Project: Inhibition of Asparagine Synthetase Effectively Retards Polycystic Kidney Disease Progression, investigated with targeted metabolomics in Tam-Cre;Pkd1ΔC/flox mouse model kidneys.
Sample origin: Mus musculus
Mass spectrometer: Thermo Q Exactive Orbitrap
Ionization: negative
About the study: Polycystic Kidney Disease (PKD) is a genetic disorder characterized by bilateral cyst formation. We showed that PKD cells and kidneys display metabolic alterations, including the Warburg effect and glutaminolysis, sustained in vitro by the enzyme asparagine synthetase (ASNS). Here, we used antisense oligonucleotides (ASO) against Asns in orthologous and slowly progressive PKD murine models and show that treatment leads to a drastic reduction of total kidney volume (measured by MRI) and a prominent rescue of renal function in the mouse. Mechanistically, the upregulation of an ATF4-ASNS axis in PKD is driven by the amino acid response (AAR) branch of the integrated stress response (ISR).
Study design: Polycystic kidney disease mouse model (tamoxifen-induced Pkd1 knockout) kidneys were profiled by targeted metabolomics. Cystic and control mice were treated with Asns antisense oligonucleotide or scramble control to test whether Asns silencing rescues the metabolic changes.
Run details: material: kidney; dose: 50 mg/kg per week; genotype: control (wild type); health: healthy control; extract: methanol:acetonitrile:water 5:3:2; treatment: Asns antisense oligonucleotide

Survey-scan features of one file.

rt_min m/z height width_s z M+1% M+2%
3.18 441.250 1.5e5 2 - - -
3.18 417.205 1.4e5 2 - - -
3.18 579.357 1.0e5 13 - - -
3.18 847.443 8.6e4 8 1 60 -
3.18 547.422 7.7e4 8 - - -
3.19 126.965 5.3e5 6 - - -
3.19 132.923 5.5e4 7 - - -
3.19 452.278 9.9e4 8 - - -
3.19 389.272 5.4e4 13 - - -
3.20 445.336 5.8e4 6 - - -
3.20 353.200 6.0e4 4 - - -
3.21 355.285 7.6e4 2 - - -
3.21 313.078 9.9e4 3 - - -
3.21 117.933 8.5e4 7 - - -
3.21 369.268 7.6e4 2 - - -
3.22 99.926 2.5e5 10 - - -
3.22 365.237 1.1e5 3 - - -
3.22 831.595 7.7e4 2 - - -
3.22 788.544 6.5e4 12 - - -
3.22 297.244 6.4e4 5 - - -
3.22 759.566 5.8e4 11 1 46 -
3.22 645.130 5.4e4 2 - - -
3.22 128.961 5.4e4 4 - - -
3.22 119.035 5.6e4 11 - - -
3.23 743.641 8.8e4 3 1 48 -
3.23 669.458 7.7e4 2 - - -
3.23 575.453 6.8e4 2 - - -
3.23 365.249 5.5e4 2 - - -
3.23 80.917 5.5e5 9 - - -
3.23 422.328 8.3e4 10 - - -
3.23 538.387 7.1e4 5 - - -
3.23 103.040 7.0e4 24 - - -
3.23 389.338 6.4e4 9 - - -
3.23 352.207 5.3e4 7 - - -
3.24 389.296 2.0e5 2 - - -
3.24 433.332 1.3e5 2 - - -
3.24 536.406 8.6e4 3 - - -
3.25 902.522 5.4e4 6 - - -
3.25 159.942 1.1e5 4 - - -
3.25 133.992 6.7e4 9 - - -
